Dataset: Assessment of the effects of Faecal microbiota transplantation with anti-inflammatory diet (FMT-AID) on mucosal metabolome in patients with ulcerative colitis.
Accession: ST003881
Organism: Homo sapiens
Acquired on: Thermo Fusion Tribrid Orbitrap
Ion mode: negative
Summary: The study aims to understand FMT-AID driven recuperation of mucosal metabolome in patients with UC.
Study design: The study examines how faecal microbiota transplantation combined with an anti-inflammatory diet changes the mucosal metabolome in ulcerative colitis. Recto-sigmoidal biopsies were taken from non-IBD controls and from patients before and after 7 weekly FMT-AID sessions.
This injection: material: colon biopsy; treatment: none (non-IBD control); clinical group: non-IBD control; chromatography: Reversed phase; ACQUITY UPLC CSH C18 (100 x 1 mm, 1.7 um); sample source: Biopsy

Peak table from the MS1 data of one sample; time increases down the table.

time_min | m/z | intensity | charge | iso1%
2.11 | 155.0097 | 2.4e4 | - | -
2.11 | 375.0260 | 2.1e4 | - | -
2.11 | 212.9807 | 1.8e4 | - | -
2.11 | 322.9886 | 1.5e4 | - | -
2.11 | 221.0780 | 1.3e4 | - | -
2.11 | 326.9812 | 6.4e3 | - | -
2.14 | 242.0073 | 4.5e4 | - | -
2.14 | 151.0399 | 2.2e4 | - | -
2.14 | 161.0091 | 2.0e4 | - | -
2.14 | 237.9946 | 1.4e4 | - | -
2.14 | 324.9867 | 1.2e4 | - | -
2.14 | 175.0723 | 8.3e3 | - | -
2.14 | 96.9616 | 7.5e3 | - | -
2.14 | 312.9692 | 6.6e3 | - | -
2.17 | 182.9911 | 9.0e4 | - | -
2.17 | 73.0293 | 5.0e4 | - | -
2.17 | 151.0221 | 2.8e4 | - | -
2.17 | 91.0127 | 2.2e4 | - | -
2.17 | 151.0454 | 1.7e4 | - | -
2.17 | 231.0148 | 1.5e4 | - | -
2.17 | 234.9531 | 1.3e4 | - | -
2.17 | 126.9049 | 1.3e4 | - | -
2.17 | 305.9318 | 9.2e3 | - | -
2.17 | 142.9248 | 9.0e3 | - | -
2.17 | 357.9242 | 8.8e3 | - | -
2.17 | 267.0253 | 8.0e3 | - | -
2.17 | 213.0018 | 7.7e3 | - | -
2.17 | 280.9892 | 7.1e3 | - | -
2.17 | 236.9782 | 7.1e3 | - | -
2.20 | 71.0136 | 7.7e4 | - | -
2.20 | 361.0891 | 5.5e4 | - | -
2.20 | 247.0937 | 4.9e4 | - | -
2.20 | 244.9617 | 3.1e4 | - | -
2.20 | 185.0067 | 2.9e4 | - | -
2.20 | 352.1136 | 2.1e4 | - | -
2.20 | 269.0529 | 1.9e4 | - | -
2.20 | 250.9787 | 1.8e4 | - | -
2.20 | 200.9718 | 1.3e4 | - | -
2.20 | 206.9888 | 1.3e4 | - | -
2.20 | 261.9419 | 1.2e4 | - | -
2.20 | 449.0264 | 1.0e4 | - | -
2.20 | 236.9687 | 7.9e3 | - | -
2.20 | 211.0976 | 7.5e3 | - | -
2.20 | 166.0178 | 6.9e3 | - | -
2.20 | 123.9463 | 6.1e3 | - | -
2.20 | 126.0559 | 6.1e3 | - | -
2.23 | 188.0564 | 5.7e4 | - | -
2.23 | 151.0289 | 5.6e4 | - | -
2.23 | 289.0193 | 3.3e4 | - | -
2.23 | 151.0472 | 3.0e4 | - | -
2.23 | 267.0373 | 2.7e4 | - | -
2.23 | 90.9948 | 2.6e4 | - | -
2.23 | 291.0349 | 1.7e4 | - | -
2.23 | 448.0864 | 1.4e4 | - | -
2.23 | 312.9492 | 1.2e4 | - | -
2.23 | 119.0234 | 1.1e4 | - | -
2.23 | 238.9129 | 1.1e4 | - | -
2.23 | 296.9568 | 8.9e3 | - | -
2.23 | 341.9542 | 7.4e3 | - | -
2.26 | 303.0597 | 9.7e4 | 1 | 9
2.26 | 249.0031 | 7.0e4 | - | -
2.26 | 250.9515 | 6.9e4 | - | -
2.26 | 325.0415 | 6.6e4 | - | -
2.26 | 280.9842 | 6.1e4 | - | -
2.26 | 270.9757 | 6.0e4 | - | -
2.26 | 151.0296 | 4.7e4 | - | -
2.26 | 151.0224 | 4.5e4 | - | -
2.26 | 108.0202 | 4.4e4 | - | -
2.26 | 151.0056 | 3.8e4 | - | -
2.26 | 287.0012 | 3.5e4 | - | -
2.26 | 248.9937 | 2.8e4 | - | -
2.26 | 236.0039 | 2.4e4 | - | -
2.26 | 270.9851 | 2.3e4 | - | -
2.26 | 151.0307 | 2.2e4 | - | -
2.26 | 151.0465 | 1.8e4 | - | -
2.26 | 290.9443 | 1.7e4 | - | -
2.26 | 348.9716 | 1.4e4 | - | -
2.26 | 277.0556 | 1.2e4 | - | -
2.26 | 313.9593 | 1.1e4 | - | -
2.26 | 298.9570 | 8.6e3 | - | -
2.26 | 95.0249 | 7.8e3 | - | -
2.26 | 468.0453 | 6.4e3 | - | -
2.29 | 280.0689 | 4.2e4 | - | -
2.29 | 204.0336 | 3.8e4 | - | -
2.29 | 302.0507 | 1.6e4 | - | -
2.29 | 103.0035 | 1.6e4 | - | -
2.29 | 150.0182 | 1.5e4 | - | -
2.29 | 129.9362 | 8.5e3 | - | -
2.29 | 117.0077 | 7.7e3 | - | -
2.29 | 139.0400 | 7.1e3 | - | -
2.29 | 151.0083 | 6.5e3 | - | -
2.32 | 173.5380 | 2.9e4 | - | -
2.32 | 91.0017 | 2.6e4 | - | -
2.32 | 163.0247 | 9.2e3 | - | -
2.32 | 177.0210 | 7.5e3 | - | -
2.32 | 156.0301 | 7.4e3 | - | -
2.32 | 187.8888 | 6.9e3 | - | -
2.32 | 353.8961 | 5.8e3 | - | -
2.35 | 91.0131 | 3.5e4 | - | -
2.35 | 448.0769 | 3.2e4 | - | -
